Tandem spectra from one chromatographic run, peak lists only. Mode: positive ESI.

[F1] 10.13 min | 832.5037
```
829.617[16.2];
640.342[13.2];
639.336[49.6];
538.274[19.8];
537.266[53.3];
481.206[20.1];
453.141[13.7];
437.216[13.4];
310.281[38.8];
309.278[100.0]
```

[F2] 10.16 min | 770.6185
```
770.619[100.0];
589.539[13.6];
588.534[12.4];
570.527[8.9];
325.199[8.4];
285.266[9.2];
261.234[12.3];
260.235[28.9];
243.210[12.9];
184.076[8.2]
```

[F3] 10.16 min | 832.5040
```
639.332[61.7];
538.273[27.9];
537.267[100.0];
509.205[18.1];
481.207[34.4];
407.138[23.1];
335.149[26.3];
310.275[29.2];
309.280[76.4];
279.086[15.9]
```

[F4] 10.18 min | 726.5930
```
726.592[100.0];
724.578[7.4];
724.501[14.0];
723.573[11.4];
723.501[6.6];
568.491[14.2];
523.403[5.6];
503.350[5.0];
387.246[6.0];
283.262[9.6]
```

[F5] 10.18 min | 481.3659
```
481.365[100.0];
464.411[5.7];
407.274[6.4];
315.223[5.5];
285.181[6.3];
189.170[5.7];
135.118[7.0];
125.097[5.3];
121.105[9.2];
99.045[10.7]
```

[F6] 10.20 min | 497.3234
```
497.318[100.0];
285.257[9.1];
252.240[9.1];
243.135[9.8];
183.169[12.2];
163.077[7.9];
146.071[10.6];
139.073[10.2];
135.082[14.0];
131.087[19.5]
```

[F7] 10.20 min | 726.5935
```
726.592[100.0];
724.583[10.4];
724.478[5.5];
723.521[12.0];
723.480[9.5];
568.492[13.0];
337.106[8.9];
285.283[7.7];
183.096[5.1];
147.119[5.1]
```

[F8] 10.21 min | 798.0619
```
796.553[23.7];
795.637[100.0];
795.596[59.0];
795.555[45.6];
780.633[16.9];
618.583[16.3];
600.565[19.8];
203.127[19.0];
175.129[18.9];
117.091[21.0]
```

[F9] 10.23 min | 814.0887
```
811.697[68.7];
810.688[83.0];
727.425[64.8];
541.238[67.0];
389.244[63.6];
365.137[80.1];
233.178[97.0];
186.124[68.7];
175.132[100.0];
117.089[75.1]
```

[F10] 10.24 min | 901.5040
```
901.504[100.0];
899.681[4.7];
899.624[8.2];
898.649[3.7];
897.749[4.8];
897.657[5.4];
473.360[4.4];
284.268[7.8];
283.263[16.5];
115.077[4.1]
```

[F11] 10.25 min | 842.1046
```
842.102[51.0];
840.571[37.3];
839.653[100.0];
839.568[42.0];
737.507[34.2];
291.216[48.0];
233.172[70.1];
186.124[33.4];
175.131[75.0];
117.091[66.0]
```

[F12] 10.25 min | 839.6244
```
837.464[100.0];
836.718[29.9];
505.332[29.7];
407.299[28.1];
291.217[47.8];
233.174[45.9];
186.124[23.1];
175.133[76.3];
157.119[29.3];
117.090[46.2]
```

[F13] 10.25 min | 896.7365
```
896.734[37.8];
894.524[7.5];
675.316[6.9];
619.250[11.0];
613.401[7.5];
451.068[10.1];
376.991[11.0];
284.267[13.5];
283.263[100.0];
271.265[10.0]
```

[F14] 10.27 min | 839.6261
```
837.457[63.3];
563.369[39.2];
447.293[41.6];
291.215[69.9];
244.166[39.2];
233.173[93.3];
215.146[42.6];
175.133[100.0];
157.123[51.6];
117.091[50.0]
```

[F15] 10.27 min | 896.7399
```
896.732[33.9];
563.190[10.5];
507.137[6.2];
451.065[12.6];
415.356[6.2];
329.208[6.3];
327.290[6.0];
284.265[9.1];
283.263[100.0];
283.228[6.5]
```

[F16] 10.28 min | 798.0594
```
796.555[21.8];
795.626[100.0];
794.669[15.0];
780.614[11.0];
619.572[10.7];
618.588[13.3];
395.261[12.4];
279.178[10.0];
233.174[12.4];
175.131[11.9]
```

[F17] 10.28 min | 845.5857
```
845.583[100.0];
843.590[35.8];
842.606[60.5];
842.103[36.4];
679.461[29.8];
447.293[43.8];
389.248[26.8];
273.185[43.8];
186.122[31.9];
117.091[28.0]
```

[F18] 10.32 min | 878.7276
```
878.727[51.1];
875.649[11.1];
845.589[10.6];
845.086[20.2];
844.588[13.4];
739.556[10.8];
310.282[36.1];
309.276[100.0];
133.084[9.0];
117.089[9.7]
```

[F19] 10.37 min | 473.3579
```
473.355[100.0];
471.338[6.7];
261.222[9.3];
242.123[7.5];
191.106[6.2];
159.035[6.3];
153.088[8.3];
147.080[7.7];
107.107[10.0];
95.083[15.7]
```

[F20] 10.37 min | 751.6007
```
751.605[100.0];
750.028[7.0];
749.596[18.1];
749.503[7.3];
312.296[7.9];
311.295[22.4];
310.280[9.9];
284.263[20.8];
283.262[50.1];
239.163[7.7]
```

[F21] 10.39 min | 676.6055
```
674.469[7.1];
673.457[16.7];
391.246[4.8];
365.133[29.0];
337.098[14.9];
284.264[25.0];
283.262[100.0];
268.123[4.7];
211.134[5.5];
87.042[6.0]
```

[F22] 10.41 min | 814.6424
```
814.643[100.0];
812.488[4.4];
811.613[7.5];
678.600[4.7];
475.374[4.3];
365.137[5.6];
284.276[7.5];
283.259[9.0];
199.170[5.8];
157.128[4.6]
```

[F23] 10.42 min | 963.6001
```
963.599[100.0];
959.712[3.0];
619.528[2.8];
618.519[5.6];
617.506[3.9];
601.516[3.0];
338.273[8.2];
337.273[7.6];
335.256[2.9];
309.274[4.8]
```

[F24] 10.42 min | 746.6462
```
746.648[7.7];
743.531[9.7];
679.620[6.5];
678.590[10.6];
353.304[7.1];
311.292[24.7];
310.278[15.7];
309.277[100.0];
283.263[12.4];
227.200[5.3]
```

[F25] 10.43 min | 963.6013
```
963.603[100.0];
959.751[2.3];
683.360[2.1];
619.513[3.5];
618.515[5.4];
617.528[2.7];
600.514[3.4];
338.273[9.9];
337.269[11.7];
309.277[4.7]
```

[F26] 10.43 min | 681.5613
```
681.560[100.0];
679.538[9.7];
679.488[5.4];
678.556[4.1];
367.149[4.4];
366.142[4.5];
365.131[33.0];
337.105[20.2];
284.263[4.5];
283.268[4.9]
```

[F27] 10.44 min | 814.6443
```
814.645[100.0];
812.666[5.1];
812.563[4.8];
811.548[5.6];
679.599[4.7];
365.134[4.7];
285.267[9.4];
284.269[10.5];
283.257[5.4];
199.167[7.1]
```

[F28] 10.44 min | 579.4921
```
579.492[100.0];
577.443[10.6];
577.388[6.6];
576.490[5.2];
576.441[9.8];
301.206[7.3];
289.193[5.0];
227.190[9.2];
185.129[4.8];
164.920[4.8]
```

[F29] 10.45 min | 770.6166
```
770.615[100.0];
767.638[6.4];
767.571[11.2];
365.139[5.4];
309.276[4.3];
285.263[5.2];
284.263[17.0];
283.257[7.9];
260.231[4.4];
209.115[4.4]
```

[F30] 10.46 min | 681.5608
```
681.563[100.0];
679.601[7.9];
679.549[7.7];
678.523[3.7];
678.460[3.8];
366.141[4.8];
365.136[23.9];
338.110[3.9];
337.104[9.7];
284.267[6.8]
```

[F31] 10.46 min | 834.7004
```
834.705[16.6];
831.604[8.2];
549.422[6.9];
310.276[10.2];
309.279[100.0];
291.216[7.2];
271.269[6.8];
233.174[10.1];
133.088[9.7];
117.090[18.1]
```

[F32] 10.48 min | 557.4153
```
557.409[44.4];
555.462[10.1];
303.194[22.4];
301.176[100.0];
255.230[9.6];
157.088[10.1];
147.038[9.8];
124.088[8.2];
121.101[8.0];
95.084[7.9]
```

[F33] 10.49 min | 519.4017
```
519.397[47.2];
517.379[13.6];
516.451[9.0];
299.237[7.4];
236.137[11.1];
235.129[100.0];
233.111[34.5];
223.128[7.8];
221.123[7.0];
172.142[7.2]
```

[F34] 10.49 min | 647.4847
```
647.483[100.0];
645.539[9.7];
645.470[26.0];
644.448[10.1];
391.247[17.3];
337.104[28.6];
335.215[15.2];
309.275[12.9];
297.279[15.8];
283.263[22.6]
```

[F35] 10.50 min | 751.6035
```
751.602[100.0];
749.586[7.3];
749.550[6.1];
343.220[4.8];
311.296[21.7];
311.259[5.2];
310.279[20.2];
309.278[21.4];
283.262[5.3];
251.201[6.4]
```

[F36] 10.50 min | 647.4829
```
647.485[100.0];
645.473[44.2];
533.384[8.2];
391.246[16.8];
337.106[35.3];
334.216[7.3];
309.275[25.4];
289.174[7.4];
275.098[7.1];
95.086[12.5]
```

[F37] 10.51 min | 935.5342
```
935.532[100.0];
933.735[6.5];
711.352[10.4];
656.282[6.3];
525.156[10.3];
469.103[17.7];
451.092[8.3];
413.034[27.2];
395.018[14.9];
99.085[8.4]
```

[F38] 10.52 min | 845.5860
```
845.590[100.0];
844.074[35.9];
843.595[77.4];
843.551[38.9];
843.111[35.7];
842.594[71.1];
842.106[62.7];
621.414[29.7];
186.124[32.3];
175.136[32.7]
```

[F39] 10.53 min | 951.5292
```
951.531[100.0];
949.692[8.1];
949.539[21.3];
426.387[5.8];
425.386[9.6];
325.272[7.3];
309.277[8.0];
297.277[7.2];
165.114[5.5];
115.077[8.4]
```

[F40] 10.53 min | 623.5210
```
623.516[100.0];
621.541[14.6];
621.465[15.0];
620.450[12.6];
262.252[12.5];
252.266[10.3];
227.201[15.0];
221.111[10.1];
185.150[13.5];
137.096[13.0]
```

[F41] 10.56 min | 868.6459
```
868.640[67.8];
447.289[36.7];
425.315[44.7];
291.217[57.3];
244.164[39.6];
233.174[100.0];
186.121[49.6];
175.132[82.9];
117.089[50.0];
99.083[39.2]
```

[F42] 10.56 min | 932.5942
```
711.357[24.4];
655.298[23.8];
581.226[21.8];
526.161[26.0];
525.160[100.0];
469.096[63.0];
467.079[23.9];
413.035[92.5];
411.016[28.9];
395.023[81.6]
```

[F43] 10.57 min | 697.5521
```
697.556[100.0];
695.532[25.2];
694.572[9.4];
694.522[9.4];
495.412[10.3];
417.229[9.0];
399.239[8.4];
291.193[8.8];
161.091[9.0];
99.045[10.7]
```

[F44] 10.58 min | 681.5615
```
681.561[100.0];
679.549[3.1];
366.146[2.2];
365.135[9.7];
337.102[3.8];
285.266[1.5];
284.268[5.2];
283.261[3.6];
199.169[2.8];
97.104[1.9]
```

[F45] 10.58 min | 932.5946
```
841.495[26.6];
655.294[28.1];
525.158[80.7];
469.097[66.7];
467.082[20.5];
414.040[20.5];
413.033[100.0];
411.016[20.2];
395.022[83.8];
393.008[26.3]
```

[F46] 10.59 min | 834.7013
```
834.700[26.4];
831.691[5.2];
831.568[8.7];
830.618[6.0];
634.582[7.0];
550.423[7.2];
311.292[11.2];
310.279[15.2];
309.277[100.0];
277.212[5.2]
```

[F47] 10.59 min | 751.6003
```
751.608[100.0];
749.645[6.3];
749.579[5.9];
311.294[10.3];
310.276[6.6];
309.275[6.2];
283.272[5.4];
228.204[6.1];
227.196[19.3];
161.136[4.7]
```

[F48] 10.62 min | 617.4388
```
617.436[100.0];
615.427[15.7];
333.169[19.1];
312.299[13.7];
284.265[32.0];
283.261[58.8];
277.180[13.4];
221.116[13.9];
118.971[13.9];
111.122[14.4]
```

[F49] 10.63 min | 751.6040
```
751.606[100.0];
749.593[5.9];
749.518[12.8];
748.490[4.7];
685.505[4.4];
361.271[6.7];
312.297[7.6];
311.293[25.6];
309.274[6.9];
203.178[4.6]
```

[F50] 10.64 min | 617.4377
```
617.436[100.0];
615.577[10.6];
615.429[22.4];
359.226[17.7];
317.171[19.1];
314.201[8.8];
311.291[16.7];
307.194[13.5];
283.262[41.5];
177.083[8.8]
```

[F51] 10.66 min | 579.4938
```
579.496[100.0];
577.569[10.4];
576.422[17.2];
447.289[20.9];
321.191[14.0];
299.156[12.6];
270.246[11.6];
219.147[10.6];
111.079[10.0];
93.068[10.3]
```

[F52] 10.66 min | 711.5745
```
711.574[100.0];
709.588[45.1];
708.591[36.7];
708.533[13.8];
707.578[14.6];
576.496[7.4];
366.139[8.9];
228.203[9.6];
227.191[7.0];
213.163[7.3]
```

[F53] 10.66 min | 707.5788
```
707.577[100.0];
705.560[14.6];
705.492[17.1];
415.321[12.0];
365.135[66.7];
312.295[17.1];
311.295[23.3];
284.263[23.5];
283.262[83.3];
227.201[19.7]
```

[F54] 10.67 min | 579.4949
```
579.491[100.0];
577.490[7.3];
577.441[7.0];
576.425[7.2];
564.367[6.1];
327.185[8.5];
282.278[10.9];
187.143[5.5];
185.157[9.5];
135.116[6.6]
```

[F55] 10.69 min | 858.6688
```
858.672[100.0];
855.643[28.4];
854.639[16.2];
389.252[14.3];
291.213[14.3];
233.174[23.3];
175.130[20.7];
157.121[21.2];
117.095[15.5];
87.044[11.2]
```

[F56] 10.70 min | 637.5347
```
637.532[100.0];
635.511[9.9];
635.466[9.7];
337.106[6.1];
325.192[14.6];
283.263[6.2];
227.202[5.9];
211.091[6.4];
201.172[6.8];
199.165[16.8]
```

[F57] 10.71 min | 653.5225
```
653.526[59.4];
651.511[25.3];
401.225[30.7];
361.237[8.6];
338.104[14.9];
337.104[100.0];
318.213[9.5];
282.284[8.8];
189.128[9.0];
123.118[8.7]
```

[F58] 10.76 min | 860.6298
```
860.642[25.0];
859.074[72.5];
858.671[98.6];
858.577[40.5];
857.666[100.0];
856.650[21.0];
505.334[19.3];
443.344[22.1];
291.223[19.3];
233.172[28.7]
```

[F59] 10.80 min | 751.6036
```
751.604[100.0];
749.608[8.4];
749.519[6.0];
444.280[4.5];
312.297[4.9];
311.293[26.8];
310.277[9.4];
309.274[8.8];
199.212[4.6];
135.113[5.2]
```

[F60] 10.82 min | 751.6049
```
751.604[100.0];
749.545[3.6];
748.663[2.8];
748.570[3.0];
614.404[3.3];
413.387[2.7];
312.304[6.2];
311.297[19.7];
310.280[14.0];
309.273[8.4]
```

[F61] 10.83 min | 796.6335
```
796.636[100.0];
794.595[12.8];
793.519[13.1];
312.302[12.2];
311.287[13.9];
309.277[12.8];
279.194[12.5];
227.199[13.5];
197.122[12.2];
195.005[11.8]
```

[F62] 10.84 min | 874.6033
```
874.604[100.0];
871.627[48.3];
871.118[45.5];
679.465[23.4];
621.421[29.5];
447.292[24.3];
389.249[36.8];
175.133[39.7];
157.120[25.3];
115.073[23.6]
```

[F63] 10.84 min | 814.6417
```
814.647[100.0];
812.626[12.8];
811.623[28.7];
811.567[14.7];
634.570[17.9];
499.381[17.4];
337.103[11.8];
285.269[13.2];
284.267[15.7];
283.262[14.7]
```

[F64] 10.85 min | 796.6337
```
796.638[100.0];
794.656[9.1];
794.567[15.7];
793.598[9.8];
455.323[11.8];
312.293[13.8];
310.287[13.2];
231.207[13.2];
215.143[9.7];
127.160[9.1]
```

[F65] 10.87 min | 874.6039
```
874.609[100.0];
872.126[62.4];
871.638[46.3];
871.116[57.9];
679.456[37.3];
621.418[33.1];
233.176[40.6];
215.144[30.9];
186.124[53.4];
157.120[41.4]
```

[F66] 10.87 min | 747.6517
```
747.649[4.4];
745.564[6.0];
745.509[2.5];
312.289[4.2];
311.293[17.5];
310.281[19.1];
309.278[100.0];
263.254[2.9];
262.249[6.3];
89.060[2.7]
```

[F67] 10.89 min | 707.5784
```
707.577[100.0];
705.535[9.2];
419.289[5.2];
365.136[23.4];
312.299[13.2];
311.293[23.3];
310.283[16.1];
309.272[9.6];
283.262[7.6];
210.194[4.3]
```

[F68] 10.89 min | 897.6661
```
897.661[58.2];
894.722[39.8];
764.562[55.6];
621.416[27.5];
273.185[29.5];
233.177[48.1];
186.123[37.0];
175.133[100.0];
157.120[37.5];
117.091[46.5]
```

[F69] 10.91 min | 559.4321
```
559.429[18.8];
557.419[4.9];
411.352[3.1];
304.195[2.3];
303.190[7.8];
302.182[3.0];
301.188[5.4];
277.164[3.3];
276.160[22.1];
275.161[100.0]
```

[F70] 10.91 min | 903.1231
```
903.126[100.0];
901.597[41.9];
901.151[43.8];
900.648[85.8];
900.140[35.7];
764.563[37.2];
447.294[27.8];
233.171[27.3];
186.124[31.4];
175.133[43.7]
```

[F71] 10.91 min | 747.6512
```
745.570[7.1];
312.295[5.5];
311.291[18.7];
310.281[16.5];
309.277[100.0];
283.260[2.5];
264.256[2.8];
263.258[4.2];
262.249[4.8];
135.115[4.6]
```

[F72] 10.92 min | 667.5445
```
667.550[100.0];
665.559[23.0];
665.509[10.6];
665.475[7.9];
664.550[13.5];
413.293[8.1];
365.141[13.8];
325.197[18.3];
317.165[11.3];
195.117[6.1]
```

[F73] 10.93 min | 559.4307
```
559.432[8.8];
557.410[3.2];
411.358[2.4];
355.272[3.5];
303.192[3.8];
301.175[5.4];
276.164[16.9];
275.161[100.0];
219.138[4.5];
125.092[2.5]
```

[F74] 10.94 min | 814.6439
```
814.645[100.0];
812.622[16.6];
811.627[35.7];
652.582[12.9];
634.563[17.9];
337.102[7.5];
284.267[13.3];
283.262[24.1];
278.249[10.0];
117.096[7.4]
```

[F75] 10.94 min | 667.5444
```
667.544[100.0];
665.562[23.2];
665.438[6.3];
664.552[20.4];
413.268[10.1];
385.235[11.6];
383.219[12.0];
365.128[11.2];
284.263[8.9];
283.265[12.5]
```

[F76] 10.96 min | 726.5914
```
726.591[100.0];
724.569[3.8];
724.497[1.8];
723.571[7.9];
505.330[2.0];
471.306[2.2];
447.297[2.2];
285.268[3.1];
284.268[4.9];
283.264[3.6]
```

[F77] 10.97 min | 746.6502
```
746.644[6.1];
744.554[4.2];
545.508[3.9];
337.272[6.3];
312.292[5.9];
311.291[21.9];
310.282[19.3];
309.277[100.0];
263.259[7.3];
262.250[14.3]
```

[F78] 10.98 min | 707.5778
```
707.579[100.0];
705.523[7.3];
366.141[9.6];
365.136[25.6];
312.287[3.3];
311.291[17.1];
310.280[6.5];
309.277[9.5];
283.260[5.9];
111.078[3.3]
```

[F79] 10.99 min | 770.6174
```
770.619[100.0];
768.588[11.5];
767.602[17.2];
485.283[3.0];
395.373[2.7];
285.274[3.9];
284.268[6.5];
283.261[5.6];
149.133[3.2];
117.090[4.8]
```

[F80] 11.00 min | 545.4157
```
545.410[61.1];
291.192[6.4];
263.163[12.1];
261.142[20.4];
235.129[6.7];
234.116[14.1];
233.114[100.0];
199.169[6.7];
179.138[5.4];
81.067[5.7]
```

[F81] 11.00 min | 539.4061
```
539.405[33.2];
284.180[13.7];
283.164[100.0];
282.281[26.3];
212.141[10.4];
211.130[20.8];
193.121[33.2];
175.110[29.6];
113.060[11.9];
93.074[15.0]
```

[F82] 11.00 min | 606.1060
```
604.462[28.6];
603.458[100.0];
563.379[19.8];
505.334[30.8];
447.296[26.2];
389.247[21.8];
319.186[76.2];
291.212[17.5];
233.174[33.4];
157.121[19.1]
```

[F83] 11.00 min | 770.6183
```
770.619[100.0];
768.600[20.4];
767.600[39.5];
766.569[6.6];
485.294[7.9];
285.275[7.0];
284.263[5.0];
283.261[8.0];
275.165[5.9];
233.174[5.3]
```

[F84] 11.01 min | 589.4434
```
589.441[22.1];
587.545[3.6];
587.449[5.1];
586.446[5.4];
306.177[13.7];
305.171[100.0];
303.191[6.3];
284.266[4.8];
283.262[8.4];
199.170[3.4]
```

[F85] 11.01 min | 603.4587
```
603.451[29.5];
601.439[19.6];
563.377[11.8];
447.292[6.2];
389.244[7.9];
320.190[25.5];
319.186[100.0];
318.174[9.3];
317.176[31.6];
283.265[9.0]
```

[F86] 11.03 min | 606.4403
```
604.461[33.3];
603.458[57.8];
563.379[28.8];
505.332[35.7];
447.289[29.3];
389.252[35.1];
320.188[23.0];
319.188[100.0];
175.131[45.4];
117.090[42.4]
```

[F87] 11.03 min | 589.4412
```
589.441[37.9];
587.547[13.4];
587.424[10.5];
307.173[8.7];
306.176[18.9];
305.171[100.0];
284.268[11.9];
283.264[17.9];
277.139[12.9];
217.114[5.0]
```

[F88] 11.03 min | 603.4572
```
603.451[28.0];
601.446[14.0];
563.378[13.9];
506.335[6.6];
505.338[12.1];
447.292[13.9];
320.189[17.6];
319.186[100.0];
318.175[7.0];
317.171[22.5]
```

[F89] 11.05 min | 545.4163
```
545.411[63.1];
543.408[14.8];
337.096[16.0];
283.263[9.6];
261.143[15.7];
249.207[8.6];
235.138[15.7];
234.118[17.0];
233.112[100.0];
135.109[12.1]
```

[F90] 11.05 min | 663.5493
```
663.552[100.0];
661.494[9.2];
661.438[3.7];
660.487[5.7];
421.253[6.9];
404.247[5.8];
365.137[5.6];
311.296[7.0];
284.264[5.1];
283.264[31.2]
```

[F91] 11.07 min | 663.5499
```
663.549[100.0];
661.487[8.2];
660.488[7.6];
325.196[7.0];
311.291[11.3];
310.274[4.4];
284.268[7.9];
283.262[30.3];
187.114[4.1];
128.033[5.1]
```

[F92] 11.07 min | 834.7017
```
834.696[23.8];
831.685[8.0];
831.592[9.8];
766.581[7.7];
765.563[11.4];
764.564[47.7];
652.587[7.9];
547.419[10.8];
310.288[11.9];
309.277[100.0]
```

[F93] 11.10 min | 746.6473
```
746.654[5.0];
744.590[4.1];
743.576[4.2];
678.594[2.8];
311.286[12.8];
310.282[23.1];
309.278[100.0];
262.247[6.3];
183.210[2.5];
133.085[6.3]
```

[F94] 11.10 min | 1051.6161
```
1051.619[100.0];
1049.616[17.1];
980.712[4.2];
648.216[4.1];
454.075[5.4];
454.033[4.9];
453.019[10.3];
369.304[4.2];
351.225[5.6];
299.178[5.1]
```

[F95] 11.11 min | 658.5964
```
656.506[6.9];
655.486[14.2];
404.247[7.1];
403.240[18.9];
401.226[8.3];
345.202[7.9];
311.289[7.5];
310.283[22.1];
309.277[100.0];
283.260[5.8]
```

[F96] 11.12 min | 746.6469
```
746.642[6.4];
744.596[3.6];
743.563[4.0];
547.439[2.0];
545.506[2.8];
311.291[10.7];
310.281[20.3];
309.277[100.0];
262.252[5.2];
133.091[2.4]
```

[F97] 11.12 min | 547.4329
```
547.433[48.9];
545.406[17.9];
263.167[9.8];
236.132[18.8];
235.129[100.0];
234.116[8.7];
233.113[21.3];
223.131[8.4];
175.111[7.8];
109.100[7.4]
```

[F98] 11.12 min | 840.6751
```
840.670[38.7];
837.590[12.3];
447.327[6.7];
447.290[6.0];
284.262[9.0];
283.263[18.9];
228.204[20.5];
227.200[100.0];
216.921[6.6];
175.131[6.1]
```

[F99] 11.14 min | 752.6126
```
752.608[100.0];
750.546[7.4];
749.562[11.4];
749.518[6.7];
509.361[5.9];
312.290[6.1];
311.292[15.8];
310.281[9.3];
228.205[13.6];
227.198[83.9]
```

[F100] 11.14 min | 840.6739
```
840.670[29.9];
838.694[6.5];
838.615[5.0];
837.631[5.8];
679.448[5.9];
283.265[5.7];
228.206[8.1];
227.200[100.0];
133.084[7.4];
117.089[8.6]
```

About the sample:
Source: Homo sapiens
MS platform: maXis
Study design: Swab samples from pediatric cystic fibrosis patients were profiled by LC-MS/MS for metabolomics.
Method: maXis LC-MS/MS
Clinical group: pediatric cystic fibrosis
Title: Pediatric CF samples
Repository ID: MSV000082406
